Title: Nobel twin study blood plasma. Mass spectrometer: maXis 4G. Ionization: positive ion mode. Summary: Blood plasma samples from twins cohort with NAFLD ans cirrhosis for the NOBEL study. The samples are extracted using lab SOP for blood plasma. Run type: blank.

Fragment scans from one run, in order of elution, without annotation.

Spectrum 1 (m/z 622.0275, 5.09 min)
225.9315	4
245.9372	4
246.9204	3
269.9327	3
393.9701	3
475.9998	3
477.9899	5
540.0047	14
558.0171	3
622.0281	100

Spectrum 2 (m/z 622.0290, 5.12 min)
245.9345	5
254.9288	4
290.9259	7
329.9558	4
393.9647	5
475.9974	7
477.9905	6
540.0052	11
558.0194	4
622.0315	100

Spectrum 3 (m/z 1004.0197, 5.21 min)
129.1002	11
486.3901	11
690.7321	10
775.8541	11
909.7522	16
918.4399	12
943.8625	10
943.9947	100
944.9966	35
979.4626	13

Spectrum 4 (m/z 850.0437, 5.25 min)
83.0204	13
110.0564	14
130.1084	14
197.1142	13
407.2281	14
431.9576	17
554.7136	14
808.0020	100
808.9979	37
850.0444	23

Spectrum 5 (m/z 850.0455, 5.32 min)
110.0589	14
328.8215	12
451.0038	15
530.8246	12
675.9741	16
699.3591	13
746.5554	13
755.1934	15
797.2512	12
808.0030	100

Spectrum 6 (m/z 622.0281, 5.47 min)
212.9145	10
227.9245	4
245.9344	3
269.9342	4
285.9566	4
287.9422	4
393.9655	5
475.9908	6
540.0045	15
622.0300	100

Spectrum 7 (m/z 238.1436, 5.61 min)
178.1218	83
179.1244	18
187.0689	3
238.1450	100

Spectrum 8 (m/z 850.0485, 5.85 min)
83.0214	15
129.1039	17
130.1069	16
211.9661	15
400.8844	14
808.0002	100
808.9847	15
810.0045	24
847.8382	15
850.0467	30

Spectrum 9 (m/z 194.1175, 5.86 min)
82.9425	14
83.0153	14
107.0827	13
113.0556	13
131.9782	11
135.0402	12
140.9002	12
171.0222	14
175.0205	13
194.1152	100

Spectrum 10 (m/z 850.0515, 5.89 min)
83.0207	20
115.0851	11
136.0727	13
245.9350	16
246.0810	11
567.8531	13
747.0423	12
807.9919	100
821.4485	11
850.0501	26

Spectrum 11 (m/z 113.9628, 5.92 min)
88.9504	8
89.9991	14
90.9476	5
113.9626	100

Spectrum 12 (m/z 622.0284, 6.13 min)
267.9511	4
290.9174	4
311.9453	4
349.9630	5
455.9868	5
475.9920	4
477.9857	13
540.0067	16
558.0121	4
622.0274	100

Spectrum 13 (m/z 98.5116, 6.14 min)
85.0209	16
87.0040	72
88.0247	13
96.0091	100

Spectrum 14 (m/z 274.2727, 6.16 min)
106.0845	11
116.9897	11
142.9989	15
184.0242	13
194.9630	12
209.0341	12
215.0644	12
254.2520	16
272.2579	13
274.2764	100

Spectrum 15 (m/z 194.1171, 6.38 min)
109.0630	6
111.9667	7
113.9684	7
116.9988	8
134.8890	8
135.0412	12
165.0103	10
177.0292	14
189.0081	7
194.1188	100

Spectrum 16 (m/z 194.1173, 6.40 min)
83.0214	14
85.0299	18
115.9572	13
135.0430	26
138.0643	15
151.9380	13
165.0112	13
170.8961	17
180.1118	17
194.1206	100

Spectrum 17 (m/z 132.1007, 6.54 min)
80.9931	9
86.0964	100
113.9595	21
132.1029	55

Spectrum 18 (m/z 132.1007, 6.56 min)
86.0962	100
90.9003	10
90.9457	7
98.9736	5
113.9635	12
115.9420	9
132.1022	38

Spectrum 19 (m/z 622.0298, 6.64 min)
227.9174	3
228.9071	3
268.9337	3
269.9309	3
285.9546	2
328.9907	3
477.9870	3
540.0070	10
558.0187	3
622.0281	100

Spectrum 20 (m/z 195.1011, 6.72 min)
95.0492	80
125.9633	23
135.0419	31
138.0674	28
140.8980	18
167.0708	34
168.0742	32
170.9410	19
172.9406	16
195.0985	100

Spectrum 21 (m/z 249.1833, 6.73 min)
122.1061	100
131.0274	52
154.9689	50
160.9959	78
163.0325	63
179.0370	63
207.1315	61

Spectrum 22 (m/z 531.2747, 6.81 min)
119.0854	100
120.0881	9
133.0642	10
135.0804	4
263.1285	9
397.2019	5
531.2746	11

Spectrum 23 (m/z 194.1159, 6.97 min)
83.0047	9
83.0223	10
110.0672	11
135.0479	19
138.0685	10
149.0079	10
175.1489	10
177.1273	10
190.9124	11
194.1177	100

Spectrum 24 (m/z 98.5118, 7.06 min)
77.9978	11
79.0144	12
87.0026	67
88.0227	19
96.0086	100

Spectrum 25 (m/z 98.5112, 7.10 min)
76.0173	16
87.0041	100
87.0562	5
96.0074	18

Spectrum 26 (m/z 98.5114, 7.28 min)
85.0207	16
87.0045	100
93.0014	19
95.9088	7
96.0083	84
96.0284	40
97.0079	16

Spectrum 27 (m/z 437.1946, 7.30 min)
113.0615	17
194.8475	9
303.1248	12
306.9586	13
321.2031	19
323.0237	10
361.9170	11
367.1919	19
377.1902	10
437.2002	100

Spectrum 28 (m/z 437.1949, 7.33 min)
152.9918	12
196.9426	14
322.7921	13
330.1060	14
341.1125	13
371.0002	10
375.1494	16
375.2501	16
381.1863	10
437.1942	100

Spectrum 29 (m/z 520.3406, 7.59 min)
104.1051	57
106.0116	13
181.0291	13
184.0732	100
347.0742	13
435.9626	15
451.1053	13
451.5054	13
470.5189	15
520.3434	75

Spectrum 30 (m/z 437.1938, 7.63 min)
112.1198	15
129.9720	13
217.0939	12
255.0674	14
303.0350	16
316.9871	19
384.7759	24
386.0253	14
417.3084	14
437.1962	100

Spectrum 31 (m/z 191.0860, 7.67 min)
77.0041	8
80.9461	7
130.9956	6
154.9240	8
168.9933	9
175.0294	7
189.0345	7
189.0704	40
191.0857	100

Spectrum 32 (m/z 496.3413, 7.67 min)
80.9467	7
86.0963	7
104.1094	24
184.0739	100
185.0863	8
202.1028	8
320.7888	8
344.1552	8
494.7507	9
496.3424	80

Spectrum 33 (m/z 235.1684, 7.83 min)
116.9571	8
123.0483	10
135.9696	10
158.0598	15
159.0198	9
179.1017	22
211.1136	17
229.9217	10
230.9364	9
235.1722	100

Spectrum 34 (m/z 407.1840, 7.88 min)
95.0154	18
150.0086	18
223.0631	14
266.8830	15
319.1880	15
323.1259	18
337.2020	19
349.0471	19
384.2782	28
407.1864	100

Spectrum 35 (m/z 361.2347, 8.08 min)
90.8706	9
123.1156	9
186.9232	8
195.0037	10
262.2560	13
305.8520	10
312.2557	8
313.9196	11
314.9339	11
361.2309	100

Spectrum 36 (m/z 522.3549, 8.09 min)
86.0966	22
104.1055	30
124.9989	15
184.0764	100
291.8585	18
318.1786	18
380.2670	17
461.2522	19
519.2928	20
522.3625	78

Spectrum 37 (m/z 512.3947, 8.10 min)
81.0690	21
123.1150	22
179.0735	8
197.0081	8
255.2316	46
256.2358	29
291.1414	8
312.2892	89
510.4096	10
512.3973	100

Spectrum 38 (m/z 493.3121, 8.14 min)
148.0279	3
155.0668	3
208.0061	3
244.1193	3
296.8103	3
309.0809	3
424.9632	3
463.2275	3
480.1936	3
493.3129	100

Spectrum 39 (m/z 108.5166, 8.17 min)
87.0031	100
96.0084	34
97.0103	17
99.0159	16
105.0168	18

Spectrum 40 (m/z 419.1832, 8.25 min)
146.9805	6
203.0466	12
221.0499	6
222.1937	8
250.2488	7
361.2227	6
364.6560	7
371.7609	10
417.2589	6
419.1864	100

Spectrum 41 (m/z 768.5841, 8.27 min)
184.0723	100
611.3115	5
768.5892	15

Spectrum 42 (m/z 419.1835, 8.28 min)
113.0669	8
120.0784	8
123.0776	7
124.9825	7
163.0114	8
240.1077	7
315.7255	6
320.9959	6
416.7844	7
419.1824	100

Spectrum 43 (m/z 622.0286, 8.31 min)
228.9110	6
245.9342	5
332.9528	3
393.9718	3
413.9794	4
455.9888	3
475.9950	4
477.9843	8
540.0016	11
622.0293	100

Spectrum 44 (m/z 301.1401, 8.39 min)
80.9477	12
97.0636	13
123.0432	13
133.9234	10
200.1486	12
245.0838	17
272.0938	11
283.2567	14
299.2917	14
301.1371	100

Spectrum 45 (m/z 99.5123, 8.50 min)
79.9957	16
87.0029	13
88.0039	27
88.0241	11
90.0303	18
96.0114	25
97.0096	100
98.0029	22

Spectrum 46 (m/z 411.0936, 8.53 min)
155.0124	10
163.0172	14
206.8819	10
235.1016	11
331.2989	9
337.2000	13
341.1744	20
353.3049	10
390.7582	10
411.0963	100

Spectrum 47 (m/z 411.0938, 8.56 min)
118.0835	12
156.9555	10
156.9977	10
197.0245	14
286.9787	10
291.1598	10
293.1862	13
341.1819	12
382.2375	10
411.0943	100

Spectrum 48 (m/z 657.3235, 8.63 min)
319.1962	12
336.9597	13
389.1880	13
446.2403	20
510.8189	12
518.8853	12
540.6848	13
596.9004	14
654.3726	14
657.3206	100

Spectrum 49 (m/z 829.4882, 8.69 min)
82.9445	8
101.1087	8
120.0809	16
146.9823	17
184.0729	69
502.2561	9
735.1217	8
821.3777	12
826.6049	10
829.4956	100

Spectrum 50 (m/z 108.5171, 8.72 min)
77.9988	18
82.9931	5
87.0040	100
88.0005	23
88.0214	18
96.0076	41

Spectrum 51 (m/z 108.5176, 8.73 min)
77.9978	16
87.0026	100
89.0120	15
95.0096	26
96.0096	36
99.0334	4
105.0382	11

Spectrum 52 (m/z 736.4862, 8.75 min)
121.0643	21
124.9998	17
146.0956	16
184.0769	41
185.0760	14
233.1852	16
277.2103	19
733.5975	21
734.5923	14
736.4847	100

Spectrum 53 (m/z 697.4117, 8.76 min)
124.9993	18
184.0734	100
233.1211	6
271.1462	10
315.1411	9
535.2990	5
609.4591	5
693.4763	6
694.4763	14
697.4131	81

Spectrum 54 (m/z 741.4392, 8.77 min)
86.0954	4
125.0000	5
155.0657	3
184.0735	45
322.0352	3
737.4958	10
737.8275	3
738.4897	5
738.5241	5
741.4412	100

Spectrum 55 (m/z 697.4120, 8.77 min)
125.0002	5
155.0657	5
164.9186	3
184.0721	49
325.9852	3
463.2127	3
492.3032	3
603.6866	3
694.4794	6
697.4157	100

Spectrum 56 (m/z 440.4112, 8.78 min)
283.2598	16
284.2598	12
300.2959	13
324.1877	15
331.2047	21
340.3154	21
341.1908	14
362.2593	13
392.2513	11
440.4117	100

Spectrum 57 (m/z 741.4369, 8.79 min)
86.0942	4
149.1029	4
166.0634	4
184.0734	60
185.0725	5
287.1551	4
724.2664	3
737.4738	4
737.5163	4
741.4414	100

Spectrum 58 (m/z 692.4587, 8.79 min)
121.0609	15
125.0973	14
215.0129	12
241.0753	13
243.0791	13
277.9275	20
385.7725	14
414.7555	16
423.1614	16
692.4572	100

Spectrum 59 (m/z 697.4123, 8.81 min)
86.0960	4
125.0020	4
184.0736	35
214.1141	3
271.1570	3
514.4733	3
693.4579	2
694.4682	6
695.4801	3
697.4134	100

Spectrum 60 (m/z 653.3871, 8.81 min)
243.0872	6
315.1842	4
341.1841	4
362.7623	3
480.8758	4
487.2625	3
582.3177	4
650.4503	14
651.4528	6
653.3856	100

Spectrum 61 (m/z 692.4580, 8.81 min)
89.0576	21
133.0864	17
184.0709	15
185.0797	14
233.1839	16
277.2181	20
315.1458	15
337.2190	23
491.2381	13
692.4541	100

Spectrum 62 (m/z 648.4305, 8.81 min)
89.0579	18
121.0643	21
149.0952	19
243.0821	16
277.2169	16
357.6593	13
459.2833	14
477.7644	13
522.6909	13
648.4336	100

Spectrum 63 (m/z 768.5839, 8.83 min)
124.9991	11
184.0718	100
768.5834	18

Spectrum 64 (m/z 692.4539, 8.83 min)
170.0579	40
184.0739	45
199.0579	68
233.1881	47
271.1228	37
277.2194	60
293.1578	37
372.1870	38
377.1534	37
692.4570	100

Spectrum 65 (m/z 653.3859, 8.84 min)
136.9229	3
155.0280	4
249.1346	3
294.0659	3
311.1394	3
315.1515	5
315.1814	4
650.4062	4
650.4396	5
653.3891	100

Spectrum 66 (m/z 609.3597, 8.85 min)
169.0446	2
199.0599	5
339.1819	2
384.2703	2
464.2563	2
520.8278	2
537.2561	5
579.8712	2
606.4058	4
609.3604	100

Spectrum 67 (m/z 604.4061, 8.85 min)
89.0586	23
121.0662	18
125.0163	18
184.0755	24
233.1902	32
234.1911	25
277.2202	31
369.0256	20
461.7216	21
604.4047	100

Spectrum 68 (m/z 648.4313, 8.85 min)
118.0756	13
121.0635	13
151.9843	12
233.1882	14
243.1805	13
333.1372	15
409.3223	12
606.3268	12
607.3922	12
648.4283	100

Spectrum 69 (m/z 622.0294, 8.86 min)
125.9904	6
164.9549	5
227.9227	9
229.9242	8
267.9406	8
269.9433	5
287.9449	6
331.9468	7
540.0029	13
622.0285	100

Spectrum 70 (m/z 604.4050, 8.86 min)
89.0581	27
133.0858	15
177.1149	19
234.1902	15
277.2092	25
442.7725	13
471.0902	13
515.5918	14
560.3981	16
604.4008	100

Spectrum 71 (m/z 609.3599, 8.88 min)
139.1157	3
152.0911	4
154.9985	3
191.1049	4
262.9492	4
308.9160	4
383.2322	4
531.2468	3
564.7654	4
609.3617	100

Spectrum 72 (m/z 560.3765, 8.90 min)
84.0901	36
117.0562	35
120.9943	44
139.0404	45
147.0819	91
163.1128	42
193.0867	34
277.2079	57
462.2782	34
560.3798	100

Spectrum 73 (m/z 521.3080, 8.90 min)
183.0649	5
184.0688	7
194.9897	8
337.2050	5
347.1862	6
380.2684	8
424.7971	7
498.4997	6
507.5024	13
521.3077	100

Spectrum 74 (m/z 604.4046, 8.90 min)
95.0910	47
147.0710	30
255.0734	31
277.2179	52
391.0435	38
521.0898	37
547.2224	34
559.4007	46
600.4237	35
604.4008	100

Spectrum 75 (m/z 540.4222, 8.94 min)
102.0924	15
123.1149	22
152.9813	8
283.2679	25
284.2619	10
337.2271	9
340.3208	40
341.3282	32
502.3304	11
540.4226	100

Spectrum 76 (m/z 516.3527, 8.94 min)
89.0572	49
111.1137	45
204.9931	67
234.2001	45
248.0793	46
331.1203	53
391.2661	46
467.0255	72
496.4030	53
516.3483	100

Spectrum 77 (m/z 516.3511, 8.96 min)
89.0597	100
133.0839	58
215.0520	54
243.9798	62
307.1200	73
341.1725	54
387.8782	70
425.2711	55
471.0414	57
516.3437	89

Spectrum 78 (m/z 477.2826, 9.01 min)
139.0036	8
153.9972	7
172.8851	7
255.0016	7
293.1457	8
337.1991	12
428.2709	9
458.2065	7
475.3556	11
477.2814	100

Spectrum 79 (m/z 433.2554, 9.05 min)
130.9944	4
155.0041	4
184.0719	11
278.9932	6
367.1954	6
377.1732	4
412.8077	5
431.3185	4
431.3844	4
433.2538	100

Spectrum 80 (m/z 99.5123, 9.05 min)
80.9933	18
88.0033	38
88.0240	19
92.0196	10
94.0271	17
96.0081	21
97.0091	100

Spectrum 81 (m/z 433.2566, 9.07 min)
164.9284	10
295.1864	11
311.3080	14
337.2029	10
383.0005	10
384.2709	13
385.9345	9
388.2085	10
430.8091	10
433.2582	100

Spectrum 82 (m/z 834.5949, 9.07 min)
125.0000	12
146.9815	14
184.0736	100
185.0746	8
830.4962	10
832.5817	10

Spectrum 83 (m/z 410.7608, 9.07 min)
163.0132	42
198.9734	24
219.0658	25
226.0418	21
249.1108	21
319.1983	28
337.2073	100
338.1938	21
359.2535	20
408.7115	22

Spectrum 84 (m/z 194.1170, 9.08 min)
83.0222	15
83.0877	20
84.0136	9
109.1016	18
113.9408	15
122.9650	14
135.0458	19
138.0604	22
153.0227	8
194.1152	100

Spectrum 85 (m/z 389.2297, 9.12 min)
98.9853	19
184.0766	39
256.0286	19
293.1848	26
337.2067	26
362.7628	21
371.7639	21
380.2740	49
387.1771	21
389.2343	100

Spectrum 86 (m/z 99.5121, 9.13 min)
84.9486	18
88.0039	62
89.0021	15
97.0073	100
97.1259	16

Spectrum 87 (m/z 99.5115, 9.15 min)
77.9974	10
78.9997	12
83.9965	25
87.0035	12
88.0030	30
88.0265	12
92.9942	12
97.0088	100
98.0060	13

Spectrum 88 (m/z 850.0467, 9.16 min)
129.0939	14
184.0688	67
216.1040	16
258.9619	16
393.2623	14
502.3399	21
790.5946	16
807.9940	100
808.1179	15
809.0017	23

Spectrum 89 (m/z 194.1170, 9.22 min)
82.9933	9
107.0502	8
109.9570	9
111.0826	9
135.0078	11
135.0456	22
138.0664	15
154.0810	11
169.9526	15
194.1151	100

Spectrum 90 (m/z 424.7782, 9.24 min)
184.0710	36
202.1059	19
326.2730	100
331.2109	37
343.1982	26
361.2048	19
371.2274	44
390.2480	27
404.2547	17
423.1944	24

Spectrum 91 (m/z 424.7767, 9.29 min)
163.0156	77
184.0362	54
184.0818	60
311.2943	59
311.9205	62
326.2609	79
326.7759	59
343.1980	77
371.2316	99
422.7727	100

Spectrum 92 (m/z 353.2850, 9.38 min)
101.0442	13
105.0707	15
125.0003	14
184.0735	100
186.0406	14
197.0857	26
264.2621	46
271.2513	15
331.3003	15
343.7880	19

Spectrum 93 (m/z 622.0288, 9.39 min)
252.9341	5
311.9424	6
393.9635	4
410.7868	4
415.9687	7
455.9872	6
502.3497	4
540.0071	12
558.0237	4
622.0262	100

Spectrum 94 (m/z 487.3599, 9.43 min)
97.0616	20
155.8818	13
157.0202	11
388.8188	12
419.7672	11
449.3604	13
460.1762	13
469.2799	14
485.1186	41
487.3601	100

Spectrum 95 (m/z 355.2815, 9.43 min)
99.0604	15
179.1125	9
184.0714	24
281.2882	9
313.2950	10
331.3053	20
332.3033	15
339.8207	9
344.0889	12
355.2811	100

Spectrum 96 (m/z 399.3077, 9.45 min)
184.0725	28
200.9895	15
258.0429	15
335.3305	15
337.2025	37
371.2702	23
371.7736	15
389.2476	13
389.7637	13
399.3083	100

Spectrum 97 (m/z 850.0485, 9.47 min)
130.1008	14
184.0717	78
227.9274	38
295.1421	16
517.1928	15
780.5042	15
808.0054	100
809.0001	16
847.4686	15
848.4601	26

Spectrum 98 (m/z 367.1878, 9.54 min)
124.9987	37
184.0725	100
184.9874	22
185.0788	26
202.0797	24
203.0187	21
262.2556	44
303.1462	23
339.1654	43
365.1652	22

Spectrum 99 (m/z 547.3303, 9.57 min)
263.0454	64
264.0487	8
319.1093	43
320.1108	14
375.1726	100
376.1717	22
431.2327	38
432.2381	9
487.2975	85
488.3010	41

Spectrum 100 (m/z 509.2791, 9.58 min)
125.0958	3
184.0716	4
229.0747	3
233.1080	4
310.0585	4
347.1108	4
412.7664	4
455.2122	4
472.2357	4
509.2784	100
